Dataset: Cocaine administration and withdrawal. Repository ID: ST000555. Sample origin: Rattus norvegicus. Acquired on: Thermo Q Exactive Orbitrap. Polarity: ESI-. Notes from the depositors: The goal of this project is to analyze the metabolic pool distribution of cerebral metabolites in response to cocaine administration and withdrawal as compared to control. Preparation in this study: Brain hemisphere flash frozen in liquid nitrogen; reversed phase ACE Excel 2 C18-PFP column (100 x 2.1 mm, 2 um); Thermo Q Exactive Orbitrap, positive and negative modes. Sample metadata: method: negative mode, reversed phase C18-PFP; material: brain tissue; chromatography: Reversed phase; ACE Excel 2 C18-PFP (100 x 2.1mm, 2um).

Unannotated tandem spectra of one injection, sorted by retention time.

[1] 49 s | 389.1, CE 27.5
# intense (over 20%)
372.0; 285.0; 164.9
# moderate (5 to 20%)
328.1
# faint (up to 5%)
121.9

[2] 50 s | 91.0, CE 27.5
# intense (over 20%)
90.9
# moderate (5 to 20%)
71.0; 59.0
# faint (up to 5%)
89.0

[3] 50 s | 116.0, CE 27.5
# intense (over 20%)
116.1

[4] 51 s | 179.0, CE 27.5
# intense (over 20%)
179.0; 135.9
# faint (up to 5%)
161.0; 151.0; 137.0

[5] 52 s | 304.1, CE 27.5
# intense (over 20%)
224.0
# moderate (5 to 20%)
225.1; 110.0
# faint (up to 5%)
260.0; 222.0; 180.1; 178.0; 148.9

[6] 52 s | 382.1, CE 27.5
# intense (over 20%)
250.0; 206.0
# moderate (5 to 20%)
266.0; 207.1; 134.0; 114.9
# faint (up to 5%)
364.0; 251.0; 232.0

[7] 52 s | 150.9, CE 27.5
# intense (over 20%)
150.9
# moderate (5 to 20%)
108.0

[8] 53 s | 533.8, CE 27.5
# intense (over 20%)
382.0

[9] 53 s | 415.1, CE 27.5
# intense (over 20%)
262.0; 253.0; 179.0
# moderate (5 to 20%)
280.8; 263.0; 235.0; 221.0; 161.0; 143.1
# faint (up to 5%)
341.0

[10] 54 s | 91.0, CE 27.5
# intense (over 20%)
91.0
# moderate (5 to 20%)
71.0; 58.9
# faint (up to 5%)
89.0

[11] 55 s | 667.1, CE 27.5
# intense (over 20%)
606.0; 588.3; 504.1; 503.1; 341.9; 340.9
# moderate (5 to 20%)
587.5; 546.2; 383.3; 323.0

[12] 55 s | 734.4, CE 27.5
# intense (over 20%)
717.3; 716.3
# moderate (5 to 20%)
511.2
# faint (up to 5%)
673.4; 672.3
